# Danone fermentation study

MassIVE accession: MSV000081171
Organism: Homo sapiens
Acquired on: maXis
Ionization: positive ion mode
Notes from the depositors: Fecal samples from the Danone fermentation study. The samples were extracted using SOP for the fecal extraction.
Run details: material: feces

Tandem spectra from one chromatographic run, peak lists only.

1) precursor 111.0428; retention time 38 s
96.0083:8 107.0074:8 111.0433:100

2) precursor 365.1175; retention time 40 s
91.0333:19 99.0849:32 152.0548:20 156.0473:16 167.0670:42 171.0699:20 202.0337:17 203.0633:17 207.0429:35 211.0925:16 215.0222:24 220.0672:19 224.9477:17 227.0469:21 233.0409:24 233.0801:100 238.9982:18 246.8948:17 265.0586:19 271.1011:17 281.0024:28 283.0271:18 286.0730:24 296.0999:25 304.9506:16 330.0513:22 335.1022:19 359.9939:17

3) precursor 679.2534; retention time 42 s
149.0596:6 225.0695:6 271.9119:6 285.0006:7 336.9937:8 337.0586:7 337.1058:81 338.1082:19 339.1184:5 341.9436:7 349.0504:5 365.0869:15 365.1358:100 366.1375:44 367.1360:10 371.9139:6 390.7913:5 399.0069:5 401.9767:5 412.9646:6 454.9503:5 473.9023:6 489.5085:9 496.0667:7 507.0581:5 509.7757:5 516.3140:7 648.0391:6

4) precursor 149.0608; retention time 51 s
105.0346:26 106.0365:2 123.0378:3 149.0594:100

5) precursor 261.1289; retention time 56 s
87.0456:5 102.0862:4 123.0197:5 125.0949:9 130.9643:5 135.0555:4 141.0231:4 143.1078:15 144.1095:5 151.0233:4 159.0326:5 171.0860:6 175.0021:3 179.0075:3 180.0926:23 180.1328:3 181.0931:6 187.0558:4 190.0181:4 195.0743:5 203.0641:3 213.9697:3 217.0724:3 218.0419:6 242.0251:3 242.1773:3 243.1280:3 261.1284:100

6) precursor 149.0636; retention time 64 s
97.0658:2 105.0320:15 141.0260:1 149.0600:100

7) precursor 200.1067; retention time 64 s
97.0075:7 98.0555:11 135.9419:6 163.0715:6 171.0399:9 179.0160:8 182.0967:7 182.9981:5 183.0599:5 183.1090:7 200.1083:100

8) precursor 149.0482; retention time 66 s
84.9595:8 95.0488:6 97.0068:8 105.0333:100 106.0405:11 130.0820:9

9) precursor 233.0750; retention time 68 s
105.0334:4 138.0290:5 149.0969:4 160.9715:4 166.0481:4 179.0029:4 185.9841:3 196.0381:6 197.0109:5 199.0052:3 200.0799:5 209.0648:4 215.0231:7 220.9594:3 222.0248:4 227.0604:4 233.0787:100

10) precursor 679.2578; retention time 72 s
104.0615:4 105.8527:4 129.0570:4 136.0439:3 201.0387:3 243.0559:4 300.8777:4 321.9404:3 331.1122:5 337.1062:49 338.1050:8 365.1350:100 365.2029:5 366.1380:22 366.8853:4 367.1394:5 379.2148:3 382.1022:3 388.8384:3 429.8735:3 434.9430:5 435.0944:4 481.4635:4 503.9389:3 503.9732:4 520.7905:3 535.0376:3 535.0738:3

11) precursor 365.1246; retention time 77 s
112.0808:81 149.0296:64 189.0611:71 205.0734:67 219.0991:38 236.8641:71 243.0988:55 250.9493:38 253.0020:76 269.0226:52 312.0101:71 319.1940:57 333.0731:45 334.0987:100 336.9216:69 343.9880:88

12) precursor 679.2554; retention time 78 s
178.0332:3 188.0366:4 229.0003:4 313.3308:3 324.2845:5 337.1044:73 337.4103:3 338.1065:8 339.1244:6 360.7547:6 365.0221:6 365.0807:4 365.1336:100 366.1460:17 367.1364:4 435.4580:5 455.9797:3 462.1710:3 470.0334:3 480.7109:3 485.5715:3 492.0375:3 504.0903:3 517.0054:3 529.2988:4 551.0148:5 596.6621:4 637.5385:3

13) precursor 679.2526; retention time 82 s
145.0760:3 193.0486:4 201.0231:3 219.0537:3 222.9753:5 243.1470:5 266.9808:4 268.0607:4 285.0423:3 291.0880:3 337.1032:49 338.1006:5 339.1167:6 365.1331:100 366.1415:39 367.1398:6 369.0761:3 393.1198:3 405.1260:3 425.1192:3 438.9465:3 445.0593:3 467.3671:3 559.0667:3 572.3752:4 598.1470:4 603.0806:3 615.0068:4

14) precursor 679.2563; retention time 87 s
170.9989:4 183.0030:5 210.0075:3 254.0503:4 261.0687:4 273.0285:4 275.0258:4 291.0745:6 326.2033:4 336.9154:3 337.1056:89 338.1113:23 354.0852:3 365.0919:8 365.1370:100 366.0779:6 366.1382:43 367.1369:5 374.8991:4 395.2035:4 425.0335:4 433.5156:6 454.0327:4 467.1557:4 475.1152:4 487.1484:4 513.9312:4 515.8414:4

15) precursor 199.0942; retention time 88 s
95.0445:7 106.9949:5 123.0775:7 135.9521:6 141.0545:6 146.9549:7 147.0059:8 158.0030:7 167.0648:7 174.9730:5 176.9680:6 181.0828:14 183.0874:4 199.0918:100

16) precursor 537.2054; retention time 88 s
85.0276:3 151.0396:3 165.0562:3 203.0307:3 207.0762:3 215.0178:3 221.0742:3 223.0919:8 224.0900:3 225.1088:7 244.0892:3 260.0829:3 285.0653:3 293.0948:3 322.0713:3 337.0201:3 337.1049:100 338.0675:4 338.1081:32 339.1151:4 365.1400:11 412.0191:4 415.0806:3 421.2283:3 435.1320:5 452.1628:3 470.3178:5 535.1326:3

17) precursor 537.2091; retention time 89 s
221.0169:2 223.0916:3 223.1387:2 225.1093:11 226.1068:3 256.2973:3 262.0477:2 263.1096:2 295.2095:2 320.0403:3 322.9887:2 337.1030:100 338.1049:21 339.0802:3 339.1128:5 346.0253:2 429.0156:2 436.1560:2 445.0443:2 524.8256:2 535.2964:2

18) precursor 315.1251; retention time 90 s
105.0317:10 149.0596:100 150.0625:15 176.0909:2 216.1215:2

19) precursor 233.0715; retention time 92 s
104.9802:56 105.0337:79 117.0692:22 167.1155:33 168.1107:24 169.0793:30 192.0498:23 197.0114:64 205.0798:21 209.0613:100 215.0208:82

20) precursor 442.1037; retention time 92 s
123.0458:63 139.0419:39 165.0989:86 173.0217:37 185.9998:63 197.0111:49 211.0729:35 220.0903:67 223.0927:51 233.0798:96 234.0857:53 239.0795:65 241.0420:53 243.0426:47 251.0444:45 273.0782:43 282.0441:63 291.0807:80 292.0841:37 313.0604:39 319.1055:100 327.1591:47 346.0801:55 366.9214:53 374.0684:49 394.0929:49 424.1753:39 440.1387:39

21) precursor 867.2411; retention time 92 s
139.0363:4 155.0296:4 166.1238:4 220.0340:5 249.0439:5 291.0891:13 292.0880:12 293.9762:4 333.0926:4 337.0647:4 347.0432:7 348.0394:5 409.9410:5 417.6933:5 424.1025:4 425.1505:5 443.1480:4 445.1079:100 446.1101:22 481.0764:5 486.5056:4 497.1284:5 503.6842:4 534.1088:4 542.6690:5 550.4564:5 649.1145:4 658.6442:5

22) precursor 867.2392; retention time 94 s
139.0373:9 147.0446:5 150.0615:5 183.8169:5 194.9950:4 259.0343:4 265.0232:4 267.0110:4 277.0510:8 288.8241:4 291.0851:11 292.0945:5 327.1806:5 343.4169:5 423.1216:8 442.0578:4 445.0275:6 445.0606:11 445.1107:100 446.0583:4 446.1157:21 497.0854:4 527.1021:4 581.1550:4 605.0390:4 614.8884:4 653.6614:5 664.1850:4

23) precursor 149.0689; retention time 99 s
77.0386:17 105.0334:100 113.0420:12 116.0134:9 127.9667:14 134.0155:14 135.1032:11 138.0506:14

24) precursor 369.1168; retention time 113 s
99.0445:7 145.0871:5 146.0582:6 192.9843:7 215.0215:14 221.0716:7 227.0604:5 244.1003:6 260.1116:7 263.0780:7 300.9926:7 308.9541:6 337.0570:4 346.9353:6 367.0491:6 367.1306:10 367.1833:6 367.4040:5 369.1120:100

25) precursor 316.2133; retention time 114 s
102.0920:9 105.0343:10 123.1124:2 128.1068:2 149.0591:100 150.0618:17 152.0694:2 316.2112:12

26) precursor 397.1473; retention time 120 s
84.0445:10 167.0694:8 177.0080:7 179.0000:13 181.0701:8 187.0984:8 209.0584:10 209.0799:28 209.2274:13 214.1068:8 235.0965:14 240.0976:8 245.0100:8 246.0435:9 252.1053:8 257.0422:9 257.0855:12 297.0862:9 303.1062:15 308.0756:8 311.1023:10 333.1113:8 337.1061:34 359.1012:15 363.1461:9 366.1317:10 379.1802:10 397.1455:100

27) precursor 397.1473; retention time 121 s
109.0670:6 123.0415:6 139.1021:7 143.0859:5 149.0557:11 167.0769:5 169.0473:6 177.0506:5 184.0702:7 202.0308:5 204.9514:5 209.0749:9 215.1180:5 217.0547:6 235.0791:9 254.1046:7 258.0418:5 268.0720:7 285.0582:11 298.0941:6 326.0100:5 338.1037:8 355.0276:5 360.0557:7 363.1488:7 373.2081:5 386.1966:5 397.1427:100

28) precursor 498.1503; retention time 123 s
87.0447:6 97.0277:7 115.0407:5 133.0492:9 153.0544:21 154.0636:17 170.0605:7 178.0646:7 185.0806:100 186.0842:17 197.0798:9 201.0062:4 209.0814:16 227.0916:17 232.0641:4 259.0703:4 263.0906:8 281.1007:9 282.1030:7 301.0582:5 311.1096:9 317.0926:4 317.1203:6 347.1363:4 351.1008:4 367.0697:6 404.0913:4 498.1507:67

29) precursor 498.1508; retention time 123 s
133.0513:4 135.0434:5 137.0625:4 141.0509:4 143.0426:5 149.0595:5 153.0549:11 154.0655:4 185.0801:100 186.0843:9 194.0504:6 206.0581:5 209.0806:13 219.0171:5 227.0878:12 251.1283:8 252.1324:5 281.1021:22 295.1027:5 299.1129:5 317.0925:10 317.1169:16 347.1394:7 365.0573:5 373.1465:5 387.1340:5 436.0309:4 498.1559:17

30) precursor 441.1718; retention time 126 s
88.0768:5 128.0717:3 139.0385:3 163.0729:4 164.9614:3 165.1577:3 168.0432:4 209.9943:4 211.0916:3 216.9059:4 227.1090:4 229.0704:4 233.0837:12 234.0860:3 239.1282:3 246.0619:6 269.9542:3 296.9004:4 315.1440:4 326.0746:3 365.1206:3 375.2275:4 385.1172:3 412.1310:3 425.1785:4 436.0611:5 439.0674:3 441.1740:100

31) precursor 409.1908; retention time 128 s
115.0529:6 126.0916:6 131.0910:8 149.0595:12 150.0926:7 163.0379:7 175.0314:7 183.0355:6 196.9998:9 222.0781:6 223.0517:9 225.0899:7 235.0601:9 236.9062:8 249.0622:7 276.1262:6 277.1123:10 282.1001:8 289.1111:7 298.0440:9 361.9717:7 363.1227:7 380.1383:8 391.1932:27 407.1792:10 407.2111:9 407.2689:6 409.1881:100

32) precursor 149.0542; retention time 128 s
105.0325:100 106.0355:5 122.0159:8 134.0302:11

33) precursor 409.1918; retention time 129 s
118.9761:3 147.0366:4 197.0811:3 202.0408:4 215.0416:5 221.0606:8 224.0909:5 229.0348:3 241.0206:5 241.0427:5 251.1220:4 261.1066:4 275.9337:4 277.1487:6 291.1626:5 302.1151:5 304.1546:4 306.0930:3 343.0709:4 348.0124:4 361.0705:4 389.1270:4 391.1893:29 401.1404:5 404.7274:3 407.0118:6 407.1962:8 409.1922:100

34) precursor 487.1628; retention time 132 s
209.0789:28 210.0780:7 226.0262:2 261.0656:3 301.0238:3 301.0725:100 302.0747:13 303.0669:4

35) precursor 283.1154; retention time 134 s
82.0732:2 97.0617:3 98.9747:2 99.0829:2 105.0335:5 125.0210:2 143.0950:2 149.1298:2 160.0839:2 161.1130:2 181.0889:2 205.0562:3 220.1404:2 225.1592:2 237.0720:2 247.1284:4 248.0011:2 253.1409:2 261.0410:3 261.1985:2 265.1391:9 266.0489:2 267.1187:2 267.1503:2 276.0967:3 277.0875:2 281.1351:10 283.1148:100

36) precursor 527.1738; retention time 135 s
163.0610:7 187.0646:5 197.0065:5 202.0962:6 205.0518:5 222.0432:5 229.1812:7 231.0368:5 243.0538:6 279.0132:7 281.1348:9 283.1135:8 283.1498:10 284.1247:7 284.1532:6 329.0891:7 330.0895:7 337.1024:20 356.0901:9 385.1269:5 434.0955:6 461.1715:6 464.3242:6 465.1812:6 467.1853:5 488.1769:6 508.1927:6 527.1753:100

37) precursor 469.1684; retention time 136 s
155.0719:26 167.0700:40 184.9706:24 185.0411:22 192.0398:18 219.0990:20 232.0667:32 232.9897:17 234.0881:47 243.0812:20 253.0853:23 266.1041:25 273.0528:23 279.1085:17 279.1370:18 283.1531:17 284.1561:20 300.1256:18 304.0659:22 305.1622:18 327.1140:25 337.1031:30 339.1116:28 365.1123:17 396.0989:22 409.1037:21 426.1103:19 469.1681:100

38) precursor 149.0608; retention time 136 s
90.9461:2 104.9060:2 105.0318:11 106.0459:3 120.9649:3 122.0182:2 134.0983:3 135.1023:2 138.9631:2 149.0598:100

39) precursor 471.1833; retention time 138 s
95.0534:4 149.9975:4 165.0749:3 167.0734:6 187.0701:3 212.0488:3 218.9952:4 226.1034:5 234.0863:17 259.0762:5 261.0609:3 261.1088:5 277.0233:3 279.0789:4 281.2077:3 323.0563:3 337.1102:4 367.0622:3 382.0842:3 389.1234:4 397.0679:5 406.1515:3 407.1490:4 441.1687:4 468.2047:3 469.1698:7 469.2170:7 471.1834:100

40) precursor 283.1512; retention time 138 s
77.0415:2 99.0449:2 110.9738:2 125.0613:3 132.0468:3 145.0524:2 161.0551:2 180.1434:3 196.9921:3 197.0129:5 201.1084:3 205.1190:3 207.0519:3 211.0958:4 215.0215:2 221.1211:2 223.0967:2 247.1242:2 262.1189:2 263.1254:2 265.1425:6 266.0878:2 268.0718:6 273.0869:3 277.0818:2 281.1336:14 281.2088:2 283.1527:100

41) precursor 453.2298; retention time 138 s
89.0344:5 124.0380:6 128.1015:6 149.0613:6 150.0668:7 202.0022:7 208.0496:7 235.0147:4 236.0369:7 237.1096:6 245.0525:5 247.0449:8 249.1454:5 287.0747:6 292.8991:6 301.1425:5 331.0967:4 345.0681:4 406.7749:5 419.1405:4 432.8473:7 435.2220:37 436.1104:5 436.2175:6 439.2175:5 444.1461:5 451.1031:6 453.2314:100

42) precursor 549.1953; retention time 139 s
120.0661:5 121.8867:6 167.0689:4 180.9997:6 181.0495:8 190.0240:4 216.0277:3 233.0771:9 243.1614:4 283.1435:6 291.0808:6 323.1569:4 337.0693:7 337.1054:100 338.1113:17 343.0773:4 353.0475:4 365.1379:11 375.1579:4 387.1390:4 388.1405:4 440.1798:5 460.6741:6 469.1391:4 526.9972:7 531.2510:4 546.6567:4 549.1923:42

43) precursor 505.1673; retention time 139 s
84.0763:8 148.0558:9 179.0749:11 203.0689:13 209.0889:11 215.0243:16 219.1044:12 232.1247:8 233.0806:14 239.0664:9 243.1582:9 247.0787:9 266.1223:11 270.0077:14 273.1727:8 277.0975:11 287.0920:9 289.1013:14 292.1265:17 300.1523:10 346.0499:8 373.1211:8 387.1731:9 484.0862:9 490.1569:13 494.4454:10 503.2111:14 505.1649:100

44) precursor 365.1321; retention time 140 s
119.0491:2 143.0822:3 157.0429:3 161.0579:2 167.0349:11 193.0618:5 207.0663:8 207.1055:4 209.0861:2 213.0599:2 215.0524:2 223.2267:3 229.0953:3 231.0535:2 248.9917:2 252.0800:3 259.0468:3 280.0757:2 284.0919:3 305.1041:3 319.1178:3 321.1428:2 335.0937:3 337.0424:3 339.2233:3 347.1129:2 347.1524:3 365.1369:100

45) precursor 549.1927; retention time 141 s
165.0542:3 171.0493:3 181.0447:5 189.0560:3 190.0563:3 219.0214:3 228.0725:3 233.0789:8 234.0765:4 265.1055:3 308.0822:3 337.1028:81 338.1058:21 339.1141:5 340.1390:4 362.1271:4 365.1358:4 387.1440:18 388.1344:3 389.1564:4 425.1235:3 454.1572:3 469.6521:3 534.1662:3 541.1909:3 546.1793:3 547.2007:3 549.1938:100

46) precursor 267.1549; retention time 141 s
85.0653:8 103.9789:8 123.0812:6 123.9998:7 141.0144:8 145.0490:6 151.0772:8 155.9977:7 161.0934:6 173.1072:5 180.0136:9 189.0856:6 196.0836:12 202.0483:9 203.1434:7 204.0783:6 210.0499:11 215.0263:7 221.1749:10 231.1372:10 238.1199:6 246.0216:8 249.1113:8 249.1447:8 257.0615:5 265.1453:8 267.1538:100

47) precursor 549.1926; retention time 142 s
121.0812:3 133.1013:3 133.9650:4 136.0406:3 142.9405:4 209.0683:4 233.0771:12 234.0822:5 237.1092:5 249.0400:5 249.1094:3 251.0219:3 251.0821:5 283.1493:4 312.1304:4 323.1462:16 335.1076:3 337.1041:100 338.1046:29 339.1072:4 357.1574:4 366.1471:6 380.1034:4 387.1410:10 442.1997:4 454.2198:3 486.2581:5 549.1925:95

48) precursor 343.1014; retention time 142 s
91.0554:4 105.0334:21 109.1002:4 140.0465:4 148.0482:5 155.0709:4 163.0751:100 164.0761:7 168.0442:4 168.1470:4 171.0626:4 181.0494:20 205.0511:5 220.0397:4 221.0378:4 225.1462:4 237.0649:4 239.1261:8 259.0482:6 261.0941:4 281.0232:7 283.0793:8 283.1555:4 309.1313:4 319.1131:4 331.1792:4 341.2066:4 343.1021:6

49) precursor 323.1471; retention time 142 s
124.0729:6 125.0594:7 134.0670:11 158.0699:6 158.9867:5 181.0495:12 181.1152:6 181.1404:7 198.0865:7 201.0790:5 209.1350:7 215.0920:7 216.0607:10 225.0612:7 232.0698:6 238.1379:5 243.1710:7 249.1926:5 258.8880:6 261.0977:9 263.0948:5 263.1216:5 282.1111:6 303.1250:6 305.1349:10 313.1499:8 321.1305:8 323.1472:100

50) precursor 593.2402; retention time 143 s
85.0301:6 127.0378:6 167.8646:6 203.0770:10 236.1421:6 260.9993:7 281.1434:29 282.1431:8 283.1515:53 289.0866:11 307.1582:8 337.1063:43 338.1095:12 349.1088:10 350.1154:7 365.1381:30 366.1463:8 366.1746:12 367.0639:6 414.6855:10 431.0963:7 432.1817:7 438.5020:12 447.1897:24 484.1182:6 512.3093:9 543.6006:8 593.2382:100

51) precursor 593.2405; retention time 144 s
150.0487:8 199.9840:8 229.0482:8 233.1139:8 235.0971:9 251.1257:9 265.1414:10 267.9854:8 274.0693:10 279.1222:12 281.1069:8 281.1326:26 282.1370:10 283.1514:54 284.1512:9 285.1349:13 309.1337:15 329.0658:10 334.1478:9 337.1041:53 349.1129:10 365.1410:12 383.1050:8 447.1717:9 454.1607:10 470.1579:9 476.1641:8 593.2429:100
